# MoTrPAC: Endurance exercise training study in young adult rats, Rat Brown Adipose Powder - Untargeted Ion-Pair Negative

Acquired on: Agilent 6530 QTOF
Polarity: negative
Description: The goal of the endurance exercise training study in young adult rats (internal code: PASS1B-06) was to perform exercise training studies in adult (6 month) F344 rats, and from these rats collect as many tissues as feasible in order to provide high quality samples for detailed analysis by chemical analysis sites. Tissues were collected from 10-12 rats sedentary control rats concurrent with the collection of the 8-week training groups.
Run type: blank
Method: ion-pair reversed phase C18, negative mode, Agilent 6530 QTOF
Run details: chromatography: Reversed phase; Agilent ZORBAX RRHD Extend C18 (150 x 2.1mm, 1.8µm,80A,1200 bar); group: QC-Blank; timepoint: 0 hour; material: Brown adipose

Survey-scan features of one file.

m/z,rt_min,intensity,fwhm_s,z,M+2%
483.022,6.37,3.8e3,5,-,-
190.003,6.37,3.7e3,7,-,-
595.094,6.37,3.4e3,4,-,-
329.018,6.37,3.0e3,7,-,-
647.029,6.37,2.9e3,6,-,-
486.028,6.37,2.9e3,5,-,-
450.059,6.37,2.4e3,4,-,-
174.957,6.37,2.4e3,15,-,-
89.926,6.37,2.4e3,6,-,-
575.029,6.37,2.2e3,5,-,-
572.019,6.37,2.2e3,5,-,-
368.053,6.37,2.0e3,4,-,-
589.076,6.37,1.7e3,4,-,-
435.013,6.39,4.5e3,5,-,-
555.080,6.39,4.5e3,4,-,-
562.075,6.39,4.4e3,4,-,-
477.061,6.39,4.3e3,4,-,-
231.954,6.39,4.3e3,8,-,-
507.074,6.39,4.1e3,4,-,-
598.044,6.39,3.8e3,6,-,-
346.978,6.39,3.6e3,5,-,-
256.041,6.39,3.5e3,7,-,-
401.075,6.39,3.5e3,4,-,-
420.967,6.39,3.4e3,10,-,-
516.042,6.39,3.4e3,4,-,-
483.995,6.39,3.2e3,5,-,-
602.033,6.39,3.1e3,4,-,-
404.023,6.39,3.0e3,6,-,-
569.014,6.39,2.9e3,4,-,-
437.045,6.39,2.5e3,4,-,-
298.955,6.39,2.5e3,4,-,-
319.990,6.39,2.4e3,5,-,-
568.014,6.39,2.4e3,4,-,-
608.050,6.39,2.4e3,4,-,-
483.076,6.39,2.1e3,4,-,-
341.969,6.39,1.8e3,5,-,-
380.032,6.40,3.9e3,9,-,-
444.041,6.40,2.9e3,6,-,-
508.990,6.40,2.7e3,10,-,-
413.975,6.40,2.7e3,7,-,-
441.035,6.40,2.6e3,9,-,-
493.944,6.40,2.0e3,10,-,-
177.012,6.40,1.9e3,4,-,-
628.054,6.40,1.5e3,4,-,-
291.983,6.42,4.4e3,8,-,-
133.053,6.42,3.6e3,6,-,-
489.954,6.42,3.4e3,13,-,-
408.014,6.42,3.2e3,11,-,-
401.993,6.42,3.2e3,6,-,-
171.028,6.42,3.1e3,11,-,-
450.977,6.42,2.8e3,6,-,-
477.974,6.42,2.8e3,16,-,-
367.960,6.42,2.6e3,7,-,-
514.001,6.42,2.4e3,11,-,-
237.923,6.42,2.4e3,5,-,-
444.949,6.42,2.1e3,5,-,-
215.055,6.42,2.1e3,4,-,-
371.004,6.42,2.0e3,15,-,-
415.033,6.42,1.9e3,7,-,-
473.977,6.42,1.8e3,7,-,-
620.021,6.44,3.8e3,9,-,-
476.142,6.44,3.8e3,45,1,-
655.991,6.44,2.9e3,11,-,-
183.931,6.44,2.9e3,8,-,-
608.959,6.44,2.7e3,23,-,-
453.007,6.44,2.4e3,16,-,-
367.997,6.44,2.3e3,10,-,-
133.924,6.44,2.1e3,23,-,-
535.919,6.45,2.0e3,7,-,-
577.967,6.45,1.9e3,6,-,-
653.957,6.45,1.8e3,9,-,-
581.988,6.47,2.4e3,7,-,-
424.990,6.47,2.0e3,19,-,-
623.976,6.47,1.8e3,9,-,-
549.022,6.47,1.7e3,5,-,-
542.938,6.49,2.1e3,6,-,-
612.900,6.49,1.9e3,8,-,-
670.983,6.49,1.8e3,7,-,-
619.915,6.49,1.5e3,7,-,-
314.873,6.49,1.5e3,5,-,-
142.021,6.50,2.7e3,24,-,-
435.957,6.50,2.5e3,50,-,-
506.979,6.50,2.3e3,8,-,-
758.915,6.50,1.9e3,15,-,-
556.883,6.50,1.8e3,7,-,-
511.937,6.50,1.6e3,9,-,-
437.963,6.50,1.6e3,8,-,-
534.923,6.52,4.3e3,31,-,-
202.988,6.52,3.9e3,34,-,-
526.959,6.52,3.2e3,19,-,-
418.962,6.52,2.8e3,5,-,-
698.941,6.52,2.6e3,15,-,-
602.942,6.52,2.6e3,9,-,-
452.928,6.52,2.6e3,12,-,-
384.923,6.52,2.5e3,27,-,-
498.926,6.52,2.2e3,11,-,-
212.946,6.52,2.0e3,4,-,-
570.912,6.52,2.0e3,6,-,-
470.904,6.52,1.8e3,12,-,-
432.953,6.52,1.7e3,23,-,-
420.894,6.52,1.7e3,11,-,-
302.917,6.52,1.7e3,5,-,-
500.104,6.52,1.7e3,14,-,-
588.883,6.52,1.6e3,8,-,-
576.934,6.54,4.6e3,28,-,-
500.962,6.54,3.6e3,26,-,-
158.892,6.54,2.8e3,29,-,-
502.951,6.54,2.7e3,9,-,-
560.930,6.54,2.7e3,5,-,-
634.914,6.54,2.6e3,10,-,-
336.970,6.54,2.5e3,27,-,-
512.928,6.54,2.4e3,13,-,-
636.900,6.54,2.3e3,18,-,-
572.985,6.54,2.2e3,6,-,-
467.020,6.54,2.2e3,4,-,-
464.016,6.54,2.2e3,26,-,-
557.968,6.54,2.1e3,15,-,-
578.922,6.54,2.1e3,11,-,-
444.962,6.54,2.0e3,8,-,-
368.919,6.54,2.0e3,30,-,-
163.890,6.54,1.9e3,28,-,-
317.983,6.54,1.8e3,82,-,-
472.876,6.54,1.6e3,10,-,-
455.012,6.54,1.5e3,20,-,-
536.916,6.55,4.0e3,28,-,-
490.986,6.55,3.9e3,28,-,-
616.933,6.55,3.9e3,9,-,-
492.944,6.55,3.7e3,26,-,-
162.890,6.55,3.5e3,27,-,-
438.967,6.55,3.0e3,15,-,-
532.923,6.55,2.6e3,13,-,-
742.911,6.55,2.4e3,6,-,-
523.975,6.55,2.3e3,28,-,-
646.960,6.55,2.3e3,16,-,-
718.909,6.55,2.1e3,32,-,-
175.963,6.55,2.1e3,83,-,-
599.961,6.55,2.1e3,10,-,-
684.931,6.55,2.1e3,18,-,-
532.973,6.55,2.0e3,6,-,-
782.926,6.55,1.7e3,8,-,-
712.874,6.55,1.7e3,22,-,-
629.992,6.55,1.6e3,6,-,-
776.895,6.55,1.6e3,6,-,-
484.974,6.57,3.6e3,73,-,-
542.945,6.57,2.9e3,16,-,-
610.909,6.57,2.7e3,14,-,-
376.968,6.57,2.5e3,11,-,-
128.951,6.57,2.4e3,84,-,-
496.916,6.57,2.3e3,26,-,-
746.961,6.57,2.3e3,13,-,-
554.888,6.57,2.3e3,15,-,-
220.995,6.57,2.3e3,41,-,-
254.966,6.57,2.2e3,26,-,-
198.932,6.57,2.0e3,9,-,-
543.007,6.57,2.0e3,28,-,-
450.969,6.57,1.8e3,30,-,-
702.919,6.57,1.8e3,30,-,-
454.923,6.57,1.8e3,5,-,-
426.951,6.57,1.7e3,17,-,-
201.025,6.57,1.7e3,19,-,-
666.940,6.57,1.6e3,4,-,-
409.987,6.57,1.5e3,8,-,-
366.997,6.59,3.2e3,31,-,-
662.990,6.59,3.0e3,10,-,-
566.972,6.59,2.7e3,70,-,-
676.909,6.59,1.8e3,19,-,-
614.978,6.59,1.5e3,6,-,-
632.948,6.59,1.5e3,14,-,-
96.970,6.60,4.5e3,8,-,-
404.966,6.60,4.1e3,9,-,-
527.015,6.60,3.5e3,9,-,-
373.956,6.60,2.9e3,8,-,-
194.960,6.60,2.7e3,30,-,-
420.974,6.60,2.4e3,12,-,-
244.975,6.60,2.0e3,8,-,-
568.952,6.60,1.9e3,10,-,-
166.892,6.60,1.8e3,17,-,-
275.988,6.60,1.6e3,6,-,-
193.984,6.62,4.0e3,8,-,-
282.960,6.62,3.9e3,12,-,-
531.093,6.62,3.7e3,4,-,-
553.075,6.62,3.6e3,6,-,-
533.032,6.62,3.6e3,11,-,-
426.994,6.62,2.8e3,10,-,-
194.939,6.62,2.7e3,6,-,-
631.011,6.62,2.6e3,9,-,-
351.973,6.62,2.5e3,10,-,-
624.958,6.62,2.4e3,6,-,-
648.966,6.62,2.4e3,15,-,-
320.968,6.62,2.3e3,20,-,-
403.019,6.62,2.2e3,8,-,-
535.924,6.62,1.7e3,9,-,-
162.971,6.62,1.5e3,5,-,-
344.996,6.64,3.9e3,6,-,-
385.046,6.64,3.8e3,8,-,-
321.017,6.64,3.7e3,7,-,-
485.022,6.64,3.7e3,7,-,-
651.063,6.64,3.6e3,7,-,-
465.035,6.64,3.2e3,7,-,-
533.088,6.64,3.1e3,8,-,-
631.001,6.64,3.1e3,10,-,-
364.967,6.64,2.9e3,10,-,-
283.265,6.64,2.7e3,104,-,-
323.004,6.64,2.6e3,6,-,-
303.046,6.64,2.5e3,6,-,-
521.054,6.64,2.2e3,6,-,-
431.052,6.64,2.0e3,18,-,-
509.066,6.64,2.0e3,4,-,-
503.024,6.64,1.8e3,8,-,-
733.066,6.64,1.8e3,4,-,-
218.981,6.64,1.7e3,26,-,-
117.048,6.64,1.7e3,7,-,-
293.177,6.64,1.6e3,41,-,-
349.048,6.64,1.6e3,13,-,-
615.034,6.64,1.5e3,8,-,-
627.041,6.65,4.1e3,9,-,-
227.060,6.65,4.0e3,5,-,-
645.046,6.65,3.7e3,6,-,-
563.042,6.65,3.5e3,7,-,-
326.980,6.65,3.2e3,25,-,-
391.068,6.65,2.8e3,6,-,-
421.024,6.65,2.6e3,6,-,-
433.143,6.65,2.5e3,4,-,-
427.038,6.65,2.4e3,11,-,-
118.970,6.65,2.4e3,17,-,-
420.979,6.65,2.4e3,11,-,-
609.078,6.65,2.3e3,7,-,-
359.011,6.65,2.3e3,7,-,-
487.008,6.65,2.2e3,5,-,-
670.968,6.65,1.8e3,7,-,-
92.929,6.65,1.7e3,6,-,-
621.014,6.65,1.7e3,9,-,-
727.048,6.65,1.7e3,5,-,-
545.027,6.67,3.8e3,7,-,-
418.969,6.67,3.6e3,15,-,-
263.035,6.67,3.1e3,7,-,-
629.038,6.67,2.6e3,6,-,-
441.972,6.67,2.3e3,26,-,-
448.991,6.67,2.2e3,10,-,-
437.014,6.67,1.7e3,14,-,-
388.913,6.67,1.7e3,9,-,-
509.035,6.67,1.6e3,5,-,-
530.983,6.67,1.5e3,9,-,-
762.958,6.67,1.5e3,17,-,-
210.929,6.69,3.2e3,28,-,-
396.878,6.69,2.3e3,27,-,-
694.902,6.69,1.8e3,12,-,-
458.927,6.70,3.4e3,15,-,-
238.971,6.70,2.8e3,29,-,-
564.961,6.70,2.8e3,21,-,-
581.991,6.70,2.8e3,26,-,-
520.956,6.70,2.7e3,6,-,-
384.149,6.70,2.0e3,26,-,-
231.979,6.70,1.7e3,73,-,-
198.932,6.70,1.6e3,4,-,-
370.929,6.72,3.3e3,7,-,-
624.946,6.72,3.3e3,17,-,-
517.958,6.72,3.0e3,56,-,-
456.937,6.72,2.8e3,20,-,-
599.960,6.72,2.3e3,29,-,-
532.973,6.72,2.2e3,38,-,-
742.914,6.72,2.1e3,18,-,-
408.984,6.74,4.4e3,30,-,-
534.930,6.74,3.8e3,10,-,-
682.950,6.74,3.1e3,80,-,-
399.985,6.74,2.9e3,20,-,-
416.932,6.74,2.7e3,24,-,-
354.945,6.74,2.4e3,28,-,-
478.882,6.74,2.3e3,16,-,-
578.913,6.74,2.3e3,7,-,-
548.996,6.74,2.2e3,14,-,-
303.001,6.74,2.0e3,11,-,-
306.027,6.74,1.9e3,82,-,-
538.916,6.74,1.8e3,22,-,-
461.000,6.74,1.8e3,10,-,-
734.905,6.74,1.7e3,35,-,-
712.981,6.74,1.7e3,7,-,-
662.905,6.74,1.6e3,15,-,-
798.930,6.74,1.5e3,7,-,-
510.942,6.75,3.9e3,87,-,-
700.928,6.75,3.8e3,29,-,-
722.949,6.75,3.4e3,33,-,-
212.925,6.75,2.6e3,25,-,-
376.925,6.75,2.6e3,29,-,-
373.010,6.75,2.2e3,7,-,-
570.910,6.75,2.0e3,27,-,-
572.988,6.75,2.0e3,69,-,-
322.968,6.75,1.9e3,26,-,-
302.917,6.75,1.7e3,11,-,-
614.976,6.75,1.7e3,20,-,-
692.909,6.75,1.5e3,13,-,-
616.933,6.77,4.6e3,39,-,-
558.953,6.77,4.5e3,40,-,-
582.959,6.77,4.1e3,38,-,-
235.980,6.77,3.8e3,33,-,-
402.973,6.77,3.0e3,17,-,-
127.002,6.77,2.7e3,29,-,-
554.878,6.77,2.6e3,12,-,-
376.963,6.77,2.5e3,22,-,-
316.950,6.77,2.4e3,27,-,-
594.921,6.77,2.3e3,22,-,-
746.965,6.77,2.3e3,72,-,-
612.902,6.77,2.3e3,13,-,-
666.949,6.77,2.1e3,12,-,-
532.922,6.77,2.1e3,27,-,-
502.895,6.77,2.1e3,12,-,-
724.941,6.77,1.9e3,27,-,-
528.964,6.77,1.7e3,16,-,-
349.052,6.77,1.7e3,19,-,-
458.969,6.79,4.6e3,13,-,-
412.930,6.79,3.7e3,28,-,-
593.019,6.79,3.1e3,31,-,-
360.969,6.79,2.5e3,16,-,-
610.907,6.79,2.4e3,10,-,-
740.934,6.79,2.4e3,21,-,-
284.992,6.79,2.2e3,30,-,-
183.006,6.79,2.0e3,30,-,-
728.965,6.79,1.9e3,15,-,-
508.969,6.79,1.9e3,12,-,-
614.912,6.79,1.8e3,10,-,-
500.105,6.79,1.8e3,15,-,-
103.041,6.79,1.8e3,37,-,-
514.121,6.79,1.7e3,21,-,-
528.904,6.79,1.7e3,18,-,-
428.935,6.79,1.7e3,13,-,-
778.878,6.79,1.7e3,14,-,-
630.864,6.79,1.6e3,9,-,-
623.968,6.79,1.5e3,9,-,-
592.940,6.80,3.7e3,14,1,-
658.930,6.80,3.6e3,8,-,-
606.967,6.80,3.3e3,27,-,-
232.870,6.80,3.2e3,29,-,-
192.961,6.80,3.0e3,26,-,-
566.962,6.80,2.5e3,6,-,-
674.944,6.80,2.5e3,63,-,-
670.979,6.80,2.4e3,13,-,-
506.986,6.80,2.4e3,14,-,-
444.970,6.80,2.3e3,21,-,-
512.923,6.80,2.2e3,8,-,-
320.972,6.80,2.1e3,30,-,-
596.900,6.80,2.0e3,12,-,-
740.926,6.80,2.0e3,11,-,-
692.922,6.80,1.7e3,27,-,-
362.981,6.80,1.7e3,10,-,-
641.948,6.80,1.6e3,11,-,-
664.962,6.82,4.3e3,29,-,-
662.989,6.82,4.3e3,67,-,-
394.962,6.82,4.0e3,45,-,-
300.983,6.82,3.6e3,27,-,-
698.937,6.82,3.6e3,16,-,-
374.930,6.82,3.5e3,50,-,-
370.935,6.82,3.3e3,9,-,-
704.976,6.82,3.2e3,28,-,-
710.994,6.82,2.7e3,81,-,-
438.964,6.82,2.7e3,27,-,-
410.935,6.82,2.6e3,51,-,-
301.007,6.82,2.6e3,25,-,-
646.959,6.82,2.5e3,9,-,-
620.915,6.82,2.3e3,21,-,-
490.157,6.82,2.3e3,41,-,-
424.996,6.82,2.2e3,14,-,-
265.008,6.82,2.2e3,34,-,-
706.942,6.82,2.1e3,8,-,-
550.893,6.82,2.1e3,17,-,-
448.999,6.82,2.1e3,12,-,-
486.972,6.82,2.1e3,12,-,-
736.887,6.82,2.0e3,33,-,-
420.938,6.82,1.9e3,7,-,-
368.969,6.82,1.8e3,7,-,-
288.934,6.82,1.8e3,28,-,-
752.979,6.82,1.7e3,10,-,-
341.999,6.84,3.8e3,29,-,-
481.987,6.84,3.1e3,84,-,-
560.945,6.84,3.0e3,20,-,-
467.022,6.84,2.9e3,8,-,-
660.916,6.84,2.6e3,18,-,-
345.277,6.84,2.4e3,27,-,-
356.969,6.84,2.1e3,10,-,-
782.923,6.84,1.9e3,13,-,-
608.962,6.84,1.9e3,42,-,-
716.912,6.84,1.8e3,7,-,-
550.951,6.84,1.6e3,7,-,-
470.032,6.84,1.5e3,25,-,-
634.921,6.85,3.3e3,14,-,-
270.942,6.85,2.1e3,28,-,-
369.157,6.85,1.5e3,43,-,-
450.929,6.87,2.0e3,10,-,-
764.938,6.87,1.5e3,6,-,-
443.944,6.90,2.3e3,6,-,-
619.919,6.92,1.7e3,28,-,-
578.922,6.92,1.7e3,12,-,-
519.938,6.95,3.6e3,8,-,-
134.896,6.95,1.7e3,33,-,-
255.234,6.97,2.7e3,100,-,-
288.933,6.99,1.5e3,5,-,-
300.010,7.00,4.6e3,85,-,-
352.246,7.00,1.8e3,22,-,-
448.992,7.00,1.8e3,8,-,-
498.924,7.00,1.8e3,16,-,-
441.967,7.00,1.7e3,12,-,-
